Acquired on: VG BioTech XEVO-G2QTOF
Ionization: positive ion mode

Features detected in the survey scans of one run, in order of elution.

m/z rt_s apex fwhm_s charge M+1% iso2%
193.121 365 4.8e2 5 - - -
558.291 365 1.6e2 4 - - -
133.101 365 2.7e2 5 - - -
487.267 365 2.0e2 3 - - -
199.989 366 5.2e2 3 - - -
169.976 366 5.1e2 6 - - -
128.950 366 4.3e2 4 - - -
139.987 366 3.1e2 5 - - -
111.520 366 2.8e2 6 - - -
130.010 366 2.4e2 7 - - -
112.519 366 1.9e2 4 - - -
188.959 366 1.5e2 8 - - -
149.933 366 1.5e2 11 - - -
156.989 366 1.4e2 3 - - -
140.997 366 1.4e2 4 - - -
535.239 367 5.1e2 3 1 42 -
110.020 367 3.7e2 5 - - -
90.504 367 2.2e2 4 - - -
184.989 367 1.5e2 4 - - -
553.250 367 2.3e2 3 - - -
153.127 367 2.3e2 7 - - -
638.253 367 1.4e2 2 - - -
102.034 368 1.5e2 4 - - -
139.991 368 1.5e2 3 - - -
139.112 368 1.4e2 6 - - -
639.245 368 2.7e2 4 1 45 -
171.990 368 1.4e2 4 - - -
141.984 368 1.4e2 2 - - -
223.987 368 1.7e2 5 - - -
163.038 368 1.6e2 4 - - -
504.285 368 3.3e2 3 - - -
171.144 368 2.5e2 2 - - -
143.040 368 2.0e2 1 - - -
102.013 368 1.5e2 2 - - -
433.240 369 2.2e2 2 - - -
186.952 369 2.0e2 3 - - -
195.137 369 1.6e2 1 - - -
191.167 369 1.4e2 2 - - -
532.319 369 4.5e2 2 - - -
130.006 369 1.9e2 10 - - -
525.227 369 3.1e2 5 - - -
549.221 369 2.1e2 2 - - -
197.153 369 1.4e2 6 - - -
265.160 370 2.3e2 4 - - -
533.330 370 1.7e2 3 - - -
1173.508 370 1.7e2 2 - - -
265.155 370 2.1e2 10 - - -
531.205 370 1.9e2 3 - - -
143.107 370 1.4e2 3 - - -
570.227 371 3.0e2 8 - - -
549.229 371 3.0e2 8 - - -
1073.502 371 1.9e2 3 1 66 -
1174.488 371 2.5e2 2 - - -
535.250 371 2.4e2 8 - - -
1023.522 372 2.2e2 6 - - -
505.220 372 1.9e2 6 1 47 -
535.231 373 5.3e2 9 - - -
1055.513 373 3.6e2 6 - - -
517.229 373 2.8e2 7 - - -
425.264 373 2.7e2 7 - - -
1076.519 373 2.0e2 4 - - -
417.241 375 4.7e2 7 - - -
515.206 375 4.7e2 6 - - -
1140.457 375 3.9e2 7 - - -
451.242 375 2.8e2 7 - - -
285.181 375 2.6e2 7 - - -
473.287 375 2.0e2 6 - - -
707.202 375 1.8e2 9 - - -
417.253 375 1.8e2 8 - - -
257.190 375 1.7e2 6 - - -
1038.492 375 1.6e2 5 - - -
171.137 375 1.4e2 8 - - -
407.250 375 1.4e2 8 - - -
614.305 376 3.7e2 7 1 35 -
586.274 377 4.4e2 7 - - -
607.195 377 4.2e2 7 - - -
1056.503 377 2.3e2 7 - - -
707.225 377 1.8e2 7 - - -
363.129 378 2.3e2 3 - - -
600.300 378 4.4e2 2 - - -
447.217 378 2.3e2 1 - - -
531.218 378 2.1e2 3 - - -
188.958 379 1.9e2 1 - - -
311.238 379 1.9e2 2 - - -
135.116 379 1.8e2 8 - - -
411.325 379 1.5e2 3 - - -
363.118 379 2.2e2 2 - - -
295.225 379 2.7e2 2 - - -
185.155 379 1.8e2 4 - - -
130.006 380 2.4e2 3 - - -
169.122 380 2.2e2 8 - - -
607.206 380 1.7e2 2 - - -
471.268 380 5.3e2 5 - - -
535.238 380 4.2e2 6 - - -
505.197 380 2.6e2 3 - - -
425.269 380 2.3e2 2 - - -
487.267 380 2.1e2 3 - - -
547.206 380 1.6e2 2 - - -
130.049 380 1.6e2 2 - - -
143.041 380 1.5e2 2 - - -
153.127 380 3.1e2 4 - - -
130.966 380 3.0e2 4 - - -
149.932 380 1.8e2 4 - - -
409.312 380 1.7e2 2 - - -
163.036 380 1.6e2 2 - - -
425.277 380 1.6e2 2 - - -
454.266 381 2.3e2 6 - - -
147.930 381 1.7e2 5 - - -
506.292 381 1.6e2 1 - - -
112.519 381 1.7e2 2 - - -
131.535 381 1.7e2 2 - - -
571.363 381 1.5e2 2 - - -
506.317 381 5.2e2 3 - - -
113.019 381 2.3e2 1 - - -
507.309 381 1.8e2 2 - - -
295.235 381 1.6e2 2 - - -
509.174 381 1.6e2 2 - - -
977.563 382 3.5e2 3 - - -
130.009 382 3.0e2 6 - - -
186.956 382 2.4e2 9 - - -
527.238 382 3.0e2 4 - - -
154.990 382 1.9e2 1 - - -
471.279 382 5.1e2 5 - - -
111.522 382 2.4e2 6 - - -
158.002 384 5.2e2 8 - - -
139.988 384 2.5e2 7 - - -
158.004 384 5.0e2 9 - - -
155.106 384 2.4e2 3 - - -
532.337 384 2.2e2 6 - - -
613.303 384 2.0e2 3 - - -
680.332 384 1.3e2 4 - - -
267.174 384 3.4e2 2 - - -
505.300 384 3.2e2 1 - - -
197.156 384 1.8e2 3 - - -
532.325 385 5.3e2 3 1 29 -
469.264 385 4.4e2 4 - - -
567.232 385 2.0e2 2 - - -
130.969 385 1.7e2 6 - - -
143.040 385 1.6e2 4 - - -
171.995 385 1.4e2 5 - - -
433.237 385 4.0e2 4 1 36 -
102.034 385 1.4e2 2 - - -
283.178 385 1.4e2 2 - - -
169.980 385 3.5e2 2 - - -
530.311 385 2.3e2 2 - - -
223.989 385 2.2e2 4 - - -
195.991 385 1.4e2 3 - - -
295.228 386 2.3e2 3 - - -
525.235 386 1.4e2 2 - - -
417.246 386 3.1e2 3 - - -
293.211 386 2.7e2 4 - - -
399.229 386 2.1e2 1 - - -
185.082 386 1.7e2 2 - - -
533.224 386 5.4e2 4 - - -
147.932 387 1.9e2 3 - - -
156.988 387 1.7e2 3 - - -
533.327 387 1.3e2 2 - - -
130.006 387 2.6e2 2 - - -
650.316 387 1.8e2 3 - - -
409.317 387 1.8e2 4 - - -
111.524 387 1.6e2 2 - - -
169.977 388 2.8e2 2 - - -
171.136 388 1.4e2 5 - - -
567.227 388 1.4e2 2 - - -
171.147 389 2.0e2 2 - - -
223.985 389 1.4e2 3 - - -
184.985 389 3.1e2 9 - - -
439.290 390 2.9e2 4 - - -
457.290 390 1.8e2 2 - - -
130.967 390 2.2e2 5 - - -
705.338 390 1.5e2 1 - - -
190.958 390 1.4e2 2 - - -
153.128 390 3.5e2 10 - - -
409.269 390 3.2e2 2 - - -
293.191 391 5.3e2 4 - - -
517.224 391 3.5e2 4 - - -
609.227 391 2.5e2 4 - - -
1061.563 391 2.5e2 2 - - -
130.009 391 1.9e2 2 - - -
427.274 391 1.5e2 4 - - -
225.149 391 1.5e2 5 - - -
469.258 391 1.4e2 2 - - -
139.112 391 1.3e2 1 - - -
437.264 391 5.0e2 3 - - -
535.228 391 4.7e2 5 - - -
456.280 391 2.5e2 5 - - -
419.258 391 2.1e2 5 - - -
535.348 391 1.8e2 3 - - -
125.095 391 4.9e2 4 - - -
267.173 391 4.6e2 4 - - -
588.282 391 3.4e2 4 1 31 -
425.303 391 3.3e2 5 - - -
527.239 391 2.2e2 4 - - -
438.283 392 2.0e2 3 - - -
268.176 392 1.5e2 4 - - -
1141.509 392 1.4e2 5 - - -
185.153 393 2.3e2 3 - - -
454.274 394 2.1e2 5 - - -
253.184 394 1.6e2 5 - - -
417.251 394 1.3e2 4 - - -
89.505 394 1.5e2 2 - - -
293.179 394 1.7e2 2 - - -
188.956 394 1.6e2 2 - - -
283.164 395 3.4e2 2 - - -
488.303 395 3.2e2 3 - - -
102.012 395 1.6e2 2 - - -
112.518 395 1.6e2 3 - - -
186.956 396 2.5e2 5 - - -
139.110 396 2.4e2 2 - - -
469.249 396 1.9e2 5 - - -
567.224 396 1.7e2 3 - - -
90.507 396 2.8e2 1 - - -
186.981 396 2.5e2 2 - - -
295.225 396 2.1e2 2 - - -
433.239 396 2.0e2 2 - - -
128.951 396 2.0e2 11 - - -
182.960 396 1.3e2 3 - - -
171.151 396 1.6e2 2 - - -
185.153 396 1.4e2 1 - - -
567.250 397 1.3e2 2 - - -
184.988 397 3.6e2 3 - - -
139.987 397 2.5e2 3 - - -
130.008 397 2.9e2 5 - - -
440.287 397 1.7e2 2 - - -
199.174 397 1.8e2 1 - - -
139.114 397 1.6e2 1 - - -
199.986 397 1.6e2 2 - - -
171.136 397 1.4e2 4 - - -
365.140 398 4.1e2 3 - - -
149.931 398 2.0e2 2 - - -
267.178 398 1.6e2 2 - - -
365.149 398 3.0e2 2 - - -
171.104 398 2.5e2 2 - - -
111.520 398 2.3e2 4 - - -
190.951 398 1.3e2 2 - - -
197.155 398 2.1e2 2 - - -
451.247 398 3.9e2 2 1 31 -
169.977 398 2.6e2 6 - - -
130.965 398 1.7e2 2 - - -
223.986 398 1.7e2 5 - - -
113.018 398 1.6e2 3 - - -
169.088 398 4.4e2 3 - - -
171.995 398 1.6e2 2 - - -
295.231 398 1.5e2 4 - - -
110.021 399 3.4e2 3 - - -
469.261 399 2.5e2 1 - - -
293.190 399 2.4e2 2 - - -
190.958 399 1.8e2 2 - - -
143.038 399 1.7e2 2 - - -
293.210 399 3.0e2 2 - - -
527.191 399 1.4e2 4 - - -
486.295 399 2.4e2 3 - - -
534.222 399 2.4e2 4 1 32 -
259.206 399 2.0e2 3 - - -
439.275 399 1.4e2 3 - - -
552.245 399 3.0e2 3 - - -
471.278 400 4.9e2 3 1 46 -
283.169 400 3.2e2 4 - - -
90.506 400 2.6e2 4 - - -
836.433 400 1.5e2 3 - - -
363.125 400 2.1e2 3 - - -
295.222 400 1.8e2 2 - - -
381.134 400 2.6e2 4 - - -
488.291 400 1.4e2 2 - - -
507.224 400 1.4e2 2 - - -
171.141 401 2.2e2 2 - - -
293.206 401 1.8e2 2 - - -
153.128 401 2.0e2 5 - - -
139.114 401 1.7e2 3 - - -
141.982 401 1.6e2 3 - - -
163.040 401 2.4e2 7 - - -
199.165 401 1.4e2 4 - - -
488.307 401 1.4e2 4 - - -
130.005 401 2.0e2 3 - - -
149.931 401 1.7e2 3 - - -
534.231 401 1.6e2 4 - - -
186.978 401 1.4e2 2 - - -
267.174 402 1.8e2 5 - - -
169.086 404 5.3e2 7 - - -
750.375 404 4.5e2 3 - - -
110.019 404 3.4e2 2 - - -
504.294 404 2.7e2 4 - - -
437.266 404 2.2e2 4 - - -
183.135 404 2.1e2 3 - - -
405.274 404 2.0e2 2 - - -
130.049 404 1.7e2 2 - - -
130.969 404 1.5e2 5 - - -
127.040 404 1.5e2 2 - - -
689.383 404 1.5e2 3 - - -
766.402 404 5.2e2 4 - - -
532.319 404 1.8e2 4 - - -
424.290 404 5.1e2 3 - - -
749.385 404 3.9e2 5 - - -
690.364 404 3.0e2 3 1 43 -
504.307 404 2.4e2 4 - - -
749.358 404 2.1e2 4 - - -
766.426 404 1.9e2 2 - - -
113.019 404 1.8e2 2 - - -
437.261 404 1.6e2 4 - - -
188.954 404 1.5e2 3 - - -
535.227 404 3.2e2 1 - - -
766.385 404 2.3e2 3 - - -
130.964 404 1.3e2 4 - - -
141.985 405 1.4e2 3 - - -
689.363 405 3.7e2 2 - - -
223.990 405 1.5e2 2 - - -
148.061 405 1.5e2 4 - - -
188.960 405 2.3e2 3 - - -
128.952 405 1.8e2 4 - - -
171.992 405 1.6e2 6 - - -
169.977 406 2.6e2 12 - - -
199.172 406 1.7e2 3 - - -
163.041 406 2.5e2 2 - - -
435.254 406 1.9e2 3 1 45 -
156.987 406 1.4e2 6 - - -
167.143 406 1.5e2 6 - - -
195.995 406 1.3e2 5 - - -
184.986 406 4.8e2 6 - - -
112.519 406 1.7e2 11 - - -
431.230 406 1.5e2 2 - - -
535.233 407 2.2e2 2 - - -
171.139 407 1.6e2 2 - - -
468.236 407 2.0e2 1 - - -
501.294 407 1.3e2 3 - - -
130.008 407 3.2e2 6 - - -
90.506 407 3.0e2 2 - - -
431.222 408 4.0e2 3 - - -
184.982 408 2.5e2 4 - - -
525.243 408 2.1e2 2 - - -
139.988 408 2.6e2 3 - - -
223.988 408 2.0e2 7 - - -
502.276 408 1.8e2 3 - - -
171.144 408 1.7e2 2 - - -
435.246 409 3.7e2 3 - - -
485.257 409 3.1e2 3 - - -
130.964 409 2.1e2 3 - - -
169.088 409 1.9e2 4 - - -
186.956 409 1.9e2 9 - - -
567.226 409 1.8e2 5 - - -
113.016 409 1.6e2 5 - - -
504.302 409 1.5e2 3 - - -
154.966 409 1.5e2 3 - - -
186.980 409 1.4e2 6 - - -
525.229 409 3.3e2 3 - - -
532.324 409 3.3e2 2 - - -
523.206 409 1.6e2 3 - - -
139.992 409 1.7e2 7 - - -
449.223 410 4.7e2 2 - - -
188.958 410 1.9e2 5 - - -
141.985 410 1.7e2 3 - - -
267.168 410 4.9e2 5 - - -
534.337 410 2.4e2 6 - - -
518.350 410 2.1e2 4 - - -
153.126 410 1.9e2 6 - - -
506.317 410 1.6e2 6 - - -
488.299 411 2.9e2 2 - - -
527.246 411 1.9e2 3 - - -
516.325 411 1.9e2 3 - - -
511.243 411 1.8e2 4 - - -
454.282 411 1.6e2 7 - - -
534.345 411 2.9e2 5 - - -
419.254 411 1.4e2 4 - - -
171.096 411 1.4e2 11 - - -
425.306 413 4.9e2 6 - - -
760.356 413 2.5e2 8 - - -
107.086 413 2.4e2 8 - - -
293.190 413 1.7e2 6 - - -
571.338 414 3.8e2 8 - - -
527.219 414 2.6e2 7 - - -
530.311 414 2.6e2 11 - - -
509.250 414 2.3e2 8 - - -
304.139 414 2.3e2 6 - - -
634.325 414 2.1e2 9 - - -
1034.587 414 1.7e2 6 - - -
985.501 416 3.3e2 7 - - -
281.154 416 3.1e2 5 - - -
518.320 416 2.5e2 11 1 40 -
171.077 416 2.4e2 9 - - -
170.094 417 2.5e2 8 - - -
139.989 419 3.3e2 6 - - -
186.983 421 2.6e2 5 - - -
113.015 421 1.9e2 5 - - -
268.179 422 3.3e2 2 - - -
90.504 422 2.4e2 2 - - -
128.952 422 2.0e2 3 - - -
188.955 422 1.9e2 10 - - -
185.155 422 1.7e2 3 - - -
156.993 422 1.5e2 13 - - -
131.535 422 1.5e2 5 - - -
532.320 422 2.3e2 2 - - -
532.343 422 2.0e2 2 - - -
130.967 422 2.0e2 4 - - -
455.284 422 1.9e2 2 - - -
436.271 422 1.6e2 4 - - -
472.290 422 1.6e2 1 - - -
417.257 423 1.9e2 2 - - -
111.517 423 2.4e2 2 - - -
504.289 423 1.9e2 4 - - -
454.265 423 1.8e2 3 - - -
533.223 423 1.4e2 3 - - -
